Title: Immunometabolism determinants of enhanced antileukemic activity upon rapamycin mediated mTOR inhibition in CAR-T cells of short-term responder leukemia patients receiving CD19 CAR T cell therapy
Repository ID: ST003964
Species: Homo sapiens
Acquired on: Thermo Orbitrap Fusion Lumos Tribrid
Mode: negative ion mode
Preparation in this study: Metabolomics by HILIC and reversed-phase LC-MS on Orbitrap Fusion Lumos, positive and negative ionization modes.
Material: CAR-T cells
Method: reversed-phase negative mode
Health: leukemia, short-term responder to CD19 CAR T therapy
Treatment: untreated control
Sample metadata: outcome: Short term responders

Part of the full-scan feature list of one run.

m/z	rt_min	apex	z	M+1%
372.4385	1.81	9.9e4	2	55
104.9282	1.81	8.5e4	-	-
464.9842	1.81	7.7e4	-	-
151.9636	1.81	7.4e4	-	-
246.9588	1.81	7.2e4	-	-
525.9233	1.81	7.2e4	-	-
289.9370	1.82	2.1e5	-	-
277.9674	1.82	1.8e5	1	19
111.0089	1.82	1.7e5	-	-
159.9768	1.82	1.5e5	-	-
239.9433	1.82	1.4e5	-	-
255.0006	1.82	8.5e4	-	-
414.9295	1.82	8.0e4	-	-
239.0093	1.82	7.9e4	-	-
271.9540	1.83	1.2e5	-	-
204.9744	1.83	1.2e5	-	-
383.8584	1.83	9.5e4	-	-
401.8950	1.83	9.2e4	-	-
387.8743	1.83	7.8e4	-	-
438.8847	1.84	3.7e5	-	-
285.0143	1.84	2.5e5	-	-
318.9523	1.84	1.0e5	-	-
395.8876	1.84	7.9e4	-	-
306.4204	1.84	7.7e4	-	-
349.8970	1.84	7.6e4	-	-
428.8558	1.85	7.5e4	-	-
257.8193	1.85	7.5e4	-	-
506.8716	1.86	1.5e5	-	-
151.0263	1.86	1.1e5	-	-
112.9775	1.88	2.3e5	-	-
361.9494	1.89	6.2e5	1	9
112.9939	1.89	3.4e5	-	-
331.0198	1.90	1.9e5	-	-
309.8797	1.90	7.5e4	-	-
210.9625	1.91	1.3e5	-	-
400.9036	1.91	1.2e5	-	-
326.9034	1.91	1.2e5	-	-
334.9114	1.91	1.1e5	-	-
530.8659	1.91	8.9e4	-	-
401.9026	1.91	8.6e4	-	-
641.8557	1.91	8.5e4	-	-
536.8786	1.91	7.7e4	-	-
538.8734	1.92	6.5e5	1	14
394.8905	1.92	4.0e5	1	11
505.8802	1.92	2.7e5	-	-
547.8682	1.92	2.3e5	1	13
624.8037	1.92	2.1e5	1	20
152.9781	1.92	1.9e5	-	-
378.9185	1.92	1.8e5	-	-
258.9158	1.92	1.6e5	-	-
683.8433	1.92	1.5e5	-	-
674.8484	1.92	1.5e5	-	-
494.8160	1.92	1.3e5	-	-
316.8744	1.92	1.0e5	-	-
260.9162	1.92	1.0e5	-	-
587.8142	1.92	1.0e5	-	-
405.8949	1.92	9.6e4	-	-
213.9111	1.92	8.9e4	-	-
377.8670	1.92	7.6e4	-	-
828.7656	1.93	5.6e5	1	20
371.9009	1.93	4.1e5	1	10
343.9061	1.93	4.0e5	1	7
275.9185	1.93	3.2e5	-	-
362.9408	1.93	2.1e5	1	16
154.9738	1.93	1.9e5	-	-
760.7784	1.93	1.8e5	1	20
532.8659	1.93	1.8e5	-	-
266.9237	1.93	1.6e5	-	-
489.8709	1.93	1.5e5	-	-
520.9105	1.93	1.4e5	-	-
427.8643	1.93	1.2e5	-	-
690.7957	1.93	1.1e5	-	-
397.8260	1.93	1.0e5	-	-
695.7986	1.93	9.1e4	-	-
614.7747	1.93	9.0e4	-	-
723.7889	1.93	8.9e4	-	-
498.9158	1.93	8.2e4	-	-
328.9038	1.93	8.1e4	-	-
964.7410	1.93	7.8e4	-	-
826.7703	1.93	7.7e4	-	-
264.9343	1.93	7.3e4	-	-
384.9356	1.94	6.3e5	1	7
478.9223	1.94	5.6e5	1	10
303.9136	1.94	5.4e5	-	-
382.9401	1.94	3.8e5	-	-
180.9733	1.94	3.0e5	-	-
361.8724	1.94	3.0e5	1	13
333.8774	1.94	2.8e5	-	-
401.8854	1.94	2.6e5	-	-
410.9351	1.94	1.8e5	-	-
537.8600	1.94	1.8e5	-	-
398.8865	1.94	1.8e5	-	-
409.8982	1.94	1.7e5	-	-
565.8344	1.94	1.2e5	-	-
335.8741	1.94	1.2e5	-	-
437.8931	1.94	1.2e5	-	-
711.8383	1.94	1.2e5	-	-
514.8928	1.94	1.0e5	-	-
349.8481	1.94	8.0e4	-	-
242.9434	1.94	7.6e4	-	-
383.9375	1.94	7.6e4	-	-
112.9953	1.95	2.5e5	-	-
403.8836	1.96	1.1e5	-	-
293.8849	1.96	1.0e5	-	-
275.8241	1.97	4.8e5	-	-
277.8211	1.97	1.7e5	-	-
333.8386	1.97	8.9e4	-	-
273.8272	1.98	4.9e5	-	-
264.0102	1.98	7.2e4	-	-
262.9289	2.00	1.5e5	-	-
340.9453	2.00	1.4e5	-	-
279.0598	2.00	1.1e5	-	-
376.9990	2.00	1.1e5	-	-
235.9679	2.00	8.0e4	-	-
398.9810	2.00	7.5e4	-	-
272.9578	2.01	4.8e5	1	5
196.0228	2.01	4.3e5	1	6
389.8854	2.01	1.1e5	-	-
267.9530	2.01	1.1e5	-	-
322.9404	2.01	9.9e4	-	-
227.9604	2.01	2.4e5	-	-
185.9940	2.01	1.2e5	-	-
288.8770	2.01	1.0e5	-	-
283.8559	2.02	2.4e5	-	-
290.8740	2.02	7.9e4	-	-
231.8849	2.03	1.9e5	-	-
213.9186	2.03	1.9e5	-	-
248.0540	2.03	9.0e4	-	-
608.0799	2.03	7.4e4	-	-
180.0667	2.04	2.0e5	1	22
285.8530	2.04	1.6e5	-	-
241.9136	2.04	1.3e5	-	-
329.8386	2.04	1.1e5	-	-
628.0567	2.05	9.3e4	1	22
243.0622	2.06	2.0e5	-	-
146.9234	2.06	1.8e5	-	-
350.8585	2.06	9.5e4	-	-
194.9244	2.08	1.0e5	-	-
102.9488	2.08	9.8e4	-	-
711.0701	2.08	7.8e4	1	37
115.9207	2.09	4.9e5	-	-
174.9561	2.09	4.6e5	-	-
239.9030	2.09	4.1e5	-	-
633.1269	2.09	2.6e5	1	25
307.8562	2.09	2.5e5	-	-
285.9085	2.09	2.4e5	1	10
664.0567	2.09	2.1e5	1	46
118.9268	2.09	2.0e5	1	10
309.8566	2.09	1.6e5	-	-
132.8678	2.09	1.5e5	-	-
180.8997	2.09	1.5e5	-	-
315.8640	2.09	1.3e5	-	-
658.9865	2.09	1.3e5	-	-
342.8250	2.09	1.1e5	-	-
199.8991	2.09	9.3e4	-	-
265.8509	2.09	9.2e4	-	-
224.8614	2.09	8.7e4	-	-
179.9363	2.09	8.4e4	-	-
251.8222	2.09	8.1e4	-	-
587.0300	2.09	7.8e4	-	-
261.8509	2.10	5.2e5	1	13
217.8655	2.10	4.9e5	-	-
144.9235	2.10	4.5e5	-	-
233.9309	2.10	3.6e5	-	-
227.8944	2.10	3.3e5	-	-
173.9262	2.10	3.1e5	-	-
129.9363	2.10	2.7e5	1	6
135.9020	2.10	2.5e5	-	-
197.9024	2.10	2.4e5	-	-
420.8414	2.10	2.4e5	1	11
229.8743	2.10	1.6e5	-	-
157.8631	2.10	1.5e5	-	-
257.9135	2.10	1.4e5	-	-
127.8703	2.10	1.4e5	-	-
219.8455	2.10	1.2e5	-	-
137.8990	2.10	8.4e4	-	-
148.9188	2.10	7.7e4	-	-
184.9160	2.10	7.6e4	-	-
207.8368	2.11	5.9e5	-	-
146.9386	2.11	5.3e5	-	-
125.8732	2.11	2.3e5	-	-
132.9234	2.11	2.0e5	-	-
101.9411	2.11	1.6e5	-	-
158.9786	2.11	1.5e5	-	-
119.9075	2.11	1.5e5	-	-
172.9372	2.11	1.1e5	-	-
275.8797	2.11	1.0e5	-	-
356.8306	2.11	1.0e5	-	-
205.9358	2.11	1.0e5	-	-
159.8601	2.11	1.0e5	-	-
188.0565	2.11	8.7e4	-	-
247.9626	2.11	7.7e4	-	-
205.8397	2.12	6.0e5	-	-
209.8337	2.12	1.8e5	-	-
163.8975	2.12	1.7e5	-	-
617.9597	2.12	1.2e5	-	-
206.9727	2.12	1.1e5	-	-
378.7785	2.12	9.2e4	-	-
237.9305	2.12	9.2e4	-	-
219.8626	2.12	7.9e4	-	-
